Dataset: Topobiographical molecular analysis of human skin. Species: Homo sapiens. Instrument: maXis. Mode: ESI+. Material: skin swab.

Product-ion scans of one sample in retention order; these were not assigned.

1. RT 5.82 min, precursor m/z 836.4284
[201.1097, 100]
[801.4241, 100]
[401.2145, 72]
[111.0424, 48]
[129.0531, 36]
[273.1665, 33]
[601.3226, 32]
[255.1592, 29]
[802.4337, 28]
[819.4371, 25]

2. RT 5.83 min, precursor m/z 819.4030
[401.2123, 100]
[201.1105, 96]
[801.4238, 68]
[111.0425, 55]
[273.1678, 40]
[802.4254, 34]
[183.0979, 25]
[402.2221, 25]
[473.2679, 24]
[602.3273, 23]

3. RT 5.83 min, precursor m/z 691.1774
[365.1331, 100]
[366.1323, 35]
[105.0294, 13]
[352.2810, 12]
[168.1061, 8]
[105.0702, 7]
[153.0397, 7]
[251.0449, 7]
[96.0919, 7]
[178.1291, 7]

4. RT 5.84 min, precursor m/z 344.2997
[163.0730, 100]
[105.0325, 38]
[327.0757, 23]
[164.0764, 16]
[283.2608, 10]
[328.0810, 9]
[138.9849, 6]
[203.0569, 5]
[209.0758, 5]
[264.1552, 5]

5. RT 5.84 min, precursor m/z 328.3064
[310.3080, 100]
[311.3115, 30]
[149.0601, 23]
[292.2930, 15]
[191.2004, 9]
[121.1027, 8]
[169.0636, 8]
[179.0572, 8]
[219.0877, 8]
[309.2359, 8]

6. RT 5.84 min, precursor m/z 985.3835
[185.1326, 100]
[982.4759, 98]
[129.0694, 91]
[169.1009, 86]
[118.0807, 79]
[625.3037, 76]
[260.1636, 74]
[671.4532, 67]
[137.0603, 64]
[303.2162, 64]

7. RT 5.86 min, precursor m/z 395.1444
[145.1208, 100]
[251.0426, 45]
[277.0577, 16]
[177.0895, 15]
[252.0492, 12]
[146.1244, 9]
[295.0676, 8]
[195.1221, 8]
[337.1007, 8]
[233.0367, 7]

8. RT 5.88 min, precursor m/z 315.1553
[149.0582, 100]
[105.0316, 54]
[106.0848, 37]
[177.0886, 19]
[150.0596, 17]
[255.2328, 16]
[167.0651, 13]
[261.2247, 12]
[279.2353, 12]
[175.0103, 11]

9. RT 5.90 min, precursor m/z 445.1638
[427.0973, 100]
[383.2640, 67]
[129.9898, 59]
[391.3199, 59]
[399.0678, 57]
[127.1090, 55]
[266.0945, 53]
[150.9831, 51]
[329.2076, 51]
[356.1912, 51]

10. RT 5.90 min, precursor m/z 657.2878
[365.1338, 100]
[366.1378, 18]
[316.2809, 15]
[163.0741, 9]
[343.1499, 7]
[367.1392, 4]
[105.0309, 4]
[315.1637, 3]
[153.0306, 2]
[293.1874, 2]

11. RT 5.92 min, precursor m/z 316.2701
[149.0585, 100]
[106.0831, 40]
[105.0324, 30]
[255.2266, 9]
[150.0610, 9]
[223.0638, 6]
[237.2197, 6]
[314.2962, 6]
[175.0115, 6]
[133.0725, 6]

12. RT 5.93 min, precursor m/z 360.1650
[163.0740, 100]
[105.0324, 21]
[164.0772, 13]
[106.0347, 4]

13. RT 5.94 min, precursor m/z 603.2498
[365.1332, 100]
[261.1074, 68]
[366.1418, 35]
[262.1089, 32]
[153.0282, 25]
[337.1006, 18]
[293.1833, 16]
[363.1826, 15]
[105.0314, 14]
[585.3607, 14]

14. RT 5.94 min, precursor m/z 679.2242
[337.1036, 100]
[365.1328, 71]
[338.1053, 24]
[366.1405, 20]
[367.1471, 9]
[339.1061, 7]
[676.4150, 6]
[338.2388, 6]
[177.1129, 5]
[149.0569, 5]

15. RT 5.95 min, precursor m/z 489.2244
[473.2677, 100]
[217.0780, 18]
[487.1993, 17]
[258.1600, 14]
[295.1816, 14]
[295.2351, 13]
[487.3290, 13]
[199.1549, 13]
[289.6796, 13]
[263.1642, 12]

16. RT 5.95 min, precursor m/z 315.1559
[149.0583, 100]
[177.0899, 39]
[105.0322, 36]
[150.0622, 23]
[279.2302, 14]
[178.0917, 13]
[97.1059, 11]
[151.0651, 10]
[123.0798, 9]
[313.2219, 9]

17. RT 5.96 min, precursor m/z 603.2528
[365.1319, 100]
[261.1111, 45]
[153.0281, 23]
[177.0905, 22]
[294.1891, 18]
[315.1679, 18]
[596.8934, 18]
[366.1432, 16]
[153.0936, 14]
[601.3669, 14]

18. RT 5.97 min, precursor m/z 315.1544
[149.0582, 100]
[105.0317, 54]
[177.0870, 39]
[175.0120, 17]
[150.0633, 13]
[154.0939, 9]
[150.0998, 8]
[174.1288, 7]
[281.1730, 7]
[313.1615, 7]

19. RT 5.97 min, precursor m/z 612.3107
[177.0887, 100]
[401.2124, 49]
[377.1932, 38]
[273.1692, 38]
[105.0321, 32]
[201.1093, 29]
[315.1664, 23]
[317.2158, 23]
[595.3102, 22]
[402.2224, 19]

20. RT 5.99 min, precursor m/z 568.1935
[149.0579, 100]
[341.0994, 59]
[193.0838, 56]
[105.0320, 31]
[150.0610, 19]
[342.1040, 13]
[194.0863, 8]
[385.1278, 6]
[106.0350, 5]
[343.1057, 5]

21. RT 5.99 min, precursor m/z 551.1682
[149.0580, 100]
[193.0840, 39]
[105.0323, 32]
[150.0629, 11]
[341.0988, 10]
[261.1067, 6]
[106.0356, 6]
[151.0680, 5]
[194.0857, 5]
[549.3388, 3]

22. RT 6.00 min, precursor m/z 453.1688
[177.0892, 100]
[115.0739, 24]
[105.0315, 18]
[178.0933, 18]
[377.1902, 16]
[315.1793, 15]
[316.1777, 9]
[295.0609, 8]
[317.1917, 6]
[255.1497, 5]

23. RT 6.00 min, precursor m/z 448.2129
[163.0743, 100]
[149.0571, 56]
[105.0336, 31]
[164.0765, 16]
[388.2422, 10]
[297.0836, 10]
[427.3558, 10]
[149.0835, 10]
[135.1144, 10]
[124.0810, 9]

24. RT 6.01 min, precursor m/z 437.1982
[177.0895, 100]
[115.0740, 30]
[105.0323, 22]
[315.1774, 12]
[178.0934, 9]
[377.1930, 7]
[123.0427, 4]
[316.1798, 3]
[106.0358, 2]

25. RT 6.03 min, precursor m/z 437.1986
[177.0891, 100]
[115.0738, 40]
[105.0323, 27]
[178.0930, 13]
[315.1752, 10]
[377.1964, 9]
[123.0410, 8]
[163.0688, 6]
[145.0644, 3]
[197.0061, 3]

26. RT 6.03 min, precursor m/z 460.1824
[310.1094, 100]
[105.0325, 70]
[106.0363, 46]
[310.0472, 41]
[177.0886, 35]
[319.1101, 35]
[272.0659, 34]
[232.0638, 33]
[301.1576, 33]
[165.0909, 31]

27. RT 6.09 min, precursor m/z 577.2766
[177.0892, 100]
[105.0325, 34]
[111.0414, 15]
[178.0930, 14]
[377.1929, 13]
[255.1559, 8]
[201.1121, 7]
[106.0352, 6]
[123.0416, 6]
[378.1958, 4]

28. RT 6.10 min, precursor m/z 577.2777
[177.0896, 100]
[105.0323, 27]
[178.0940, 15]
[111.0426, 14]
[377.1940, 12]
[365.1353, 10]
[123.0423, 8]
[378.2009, 8]
[255.1586, 6]
[183.0997, 5]

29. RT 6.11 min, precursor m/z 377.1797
[177.0889, 100]
[105.0315, 50]
[106.0354, 30]
[183.1007, 24]
[201.1091, 22]
[316.0090, 22]
[163.0781, 21]
[164.0758, 19]
[375.2259, 18]
[257.2124, 17]

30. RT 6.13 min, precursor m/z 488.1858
[317.1313, 100]
[320.1368, 90]
[457.1728, 27]
[275.0776, 18]
[385.1106, 16]
[105.0310, 12]
[229.0940, 12]
[318.1342, 11]
[220.0853, 9]
[163.0726, 9]

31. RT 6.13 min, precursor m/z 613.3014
[177.0890, 100]
[401.2141, 44]
[377.1938, 40]
[273.1674, 31]
[601.3190, 31]
[105.0320, 27]
[201.1131, 23]
[577.3006, 22]
[111.0432, 20]
[595.3098, 19]

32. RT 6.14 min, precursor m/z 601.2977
[201.1110, 100]
[111.0430, 39]
[101.0578, 17]
[401.2149, 16]
[129.0528, 14]
[202.1137, 13]
[255.1597, 7]
[365.1328, 6]
[402.2203, 4]
[137.0945, 4]

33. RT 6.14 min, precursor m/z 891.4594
[201.1106, 100]
[273.1673, 93]
[473.2720, 79]
[873.4827, 79]
[601.3209, 50]
[801.4248, 49]
[401.2150, 47]
[874.4856, 34]
[474.2761, 32]
[111.0429, 31]

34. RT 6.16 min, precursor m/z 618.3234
[601.3191, 100]
[201.1098, 40]
[602.3235, 31]
[111.0428, 15]
[603.3251, 9]
[129.0527, 9]
[101.0576, 8]
[438.3542, 7]
[202.1126, 4]
[105.0310, 4]

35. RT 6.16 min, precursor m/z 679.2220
[365.1327, 100]
[337.1030, 65]
[366.1379, 38]
[338.1083, 16]
[367.1396, 9]
[163.0695, 5]
[339.1130, 5]
[367.2424, 4]
[262.2201, 4]
[413.0516, 4]

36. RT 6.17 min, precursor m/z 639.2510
[637.3169, 100]
[637.2571, 26]
[365.1343, 7]
[105.0314, 6]
[163.0789, 6]
[367.2421, 5]
[184.0730, 4]
[337.2010, 4]
[366.1383, 4]
[277.1955, 4]

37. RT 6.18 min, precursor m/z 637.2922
[337.0999, 100]
[365.1344, 69]
[338.1041, 38]
[635.3698, 33]
[366.1410, 29]
[634.3625, 26]
[105.0319, 25]
[339.1913, 23]
[163.0722, 21]
[616.3480, 19]

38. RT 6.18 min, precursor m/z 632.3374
[615.3367, 100]
[337.1021, 76]
[616.3422, 31]
[129.0535, 29]
[111.0428, 24]
[617.3412, 21]
[338.1014, 18]
[365.1321, 18]
[177.0877, 17]
[317.2046, 16]

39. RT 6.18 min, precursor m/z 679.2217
[365.1345, 100]
[337.1035, 51]
[366.1378, 30]
[367.2426, 15]
[338.1056, 13]
[368.2500, 7]
[337.2010, 6]
[344.1429, 5]
[319.1880, 5]
[367.1422, 5]

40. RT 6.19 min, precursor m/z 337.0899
[335.1223, 100]
[319.1843, 20]
[265.1643, 12]
[165.0907, 11]
[197.0701, 11]
[139.1091, 10]
[257.1101, 10]
[264.2425, 10]
[297.0640, 10]
[321.3119, 10]

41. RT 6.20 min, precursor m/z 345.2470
[163.0735, 100]
[105.0319, 48]
[164.0771, 23]
[129.0534, 12]
[127.1458, 7]
[106.0336, 6]
[343.2224, 4]
[269.0570, 4]
[181.0516, 3]
[155.1051, 3]

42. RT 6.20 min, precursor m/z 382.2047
[177.0890, 100]
[243.1567, 18]
[105.0317, 15]
[178.0934, 14]
[129.0555, 8]
[171.0998, 7]
[185.0947, 5]
[106.0710, 4]
[204.0781, 4]
[167.1381, 4]

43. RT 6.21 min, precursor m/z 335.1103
[149.0578, 100]
[150.0604, 45]
[295.1577, 35]
[105.0341, 33]
[321.1764, 21]
[131.0594, 20]
[230.9141, 20]
[217.0803, 20]
[150.1388, 19]
[273.2014, 19]

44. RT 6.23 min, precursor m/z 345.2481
[163.0734, 100]
[129.0531, 50]
[105.0323, 48]
[164.0756, 17]
[111.0422, 17]
[101.0583, 16]
[147.0638, 16]
[106.0339, 5]
[112.0428, 4]
[130.0572, 4]

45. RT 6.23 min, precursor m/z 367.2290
[365.1347, 100]

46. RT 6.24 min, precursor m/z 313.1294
[149.0582, 100]
[105.0317, 38]
[177.0896, 34]
[91.0529, 26]
[149.0214, 22]
[277.2180, 20]
[275.0822, 14]
[227.0843, 11]
[157.0275, 11]
[150.0645, 10]

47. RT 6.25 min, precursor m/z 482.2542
[143.1055, 100]
[177.0897, 44]
[105.0316, 12]
[144.1091, 11]
[113.0964, 6]
[201.1081, 4]
[275.1552, 4]
[106.0358, 3]
[465.2441, 3]
[178.0921, 3]

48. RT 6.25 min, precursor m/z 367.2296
[365.1349, 100]
[243.0996, 3]

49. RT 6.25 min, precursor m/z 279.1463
[149.0217, 100]
[150.0256, 12]
[121.0272, 11]
[151.0265, 4]
[165.1303, 4]
[121.0974, 4]
[167.0309, 3]
[245.2247, 3]
[93.0343, 3]
[275.1509, 3]

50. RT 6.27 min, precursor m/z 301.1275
[177.0895, 100]
[123.1130, 44]
[178.0962, 34]
[299.0556, 34]
[105.0326, 30]
[113.0541, 30]
[218.0621, 29]
[106.0363, 28]
[230.2472, 27]
[149.0448, 26]

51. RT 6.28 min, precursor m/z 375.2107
[177.0895, 100]
[105.0320, 45]
[235.0701, 42]
[178.0949, 19]
[255.1613, 15]
[183.1034, 10]
[160.9886, 9]
[279.1654, 9]
[359.3124, 9]
[106.0384, 8]

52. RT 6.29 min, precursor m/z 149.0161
[121.0273, 100]
[122.0279, 31]
[105.0328, 26]
[110.0161, 10]
[137.0535, 10]
[147.0395, 9]
[93.0299, 7]

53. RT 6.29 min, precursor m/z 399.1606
[177.0909, 100]
[105.0327, 30]
[301.1510, 28]
[131.1006, 24]
[107.0390, 20]
[188.1014, 17]
[277.1330, 17]
[213.1636, 17]
[295.1980, 16]
[323.0146, 16]

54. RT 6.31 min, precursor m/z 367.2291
[365.1356, 100]
[309.2747, 4]
[295.1883, 2]
[195.1187, 2]
[243.0969, 2]

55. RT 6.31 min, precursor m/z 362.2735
[255.1934, 100]
[163.0736, 83]
[129.0533, 56]
[105.0324, 25]
[164.0768, 21]
[256.1963, 19]
[273.2059, 18]
[111.0437, 14]
[274.2048, 7]
[201.1125, 7]

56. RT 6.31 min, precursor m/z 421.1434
[177.0918, 100]
[239.1405, 76]
[161.1350, 66]
[275.1407, 66]
[263.2515, 63]
[171.1412, 59]
[296.1072, 59]
[349.1684, 59]
[159.0295, 56]
[292.1621, 56]

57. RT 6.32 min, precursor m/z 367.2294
[365.1342, 100]
[243.0997, 5]

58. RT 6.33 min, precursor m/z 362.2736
[163.0739, 100]
[105.0313, 30]
[255.1934, 24]
[164.0769, 20]
[129.0529, 17]
[256.1980, 6]
[201.1121, 6]
[321.1089, 6]
[111.0415, 5]
[273.2036, 5]

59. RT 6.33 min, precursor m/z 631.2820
[337.1036, 100]
[365.1285, 35]
[149.0587, 25]
[315.1229, 25]
[393.2114, 25]
[191.1098, 23]
[111.0475, 22]
[338.0988, 22]
[629.4636, 21]
[612.4240, 20]

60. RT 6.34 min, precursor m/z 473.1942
[149.0581, 100]
[177.0896, 46]
[105.0328, 29]
[178.0914, 26]
[279.2264, 25]
[291.2281, 22]
[471.3483, 22]
[166.0937, 16]
[229.1924, 15]
[324.1336, 15]
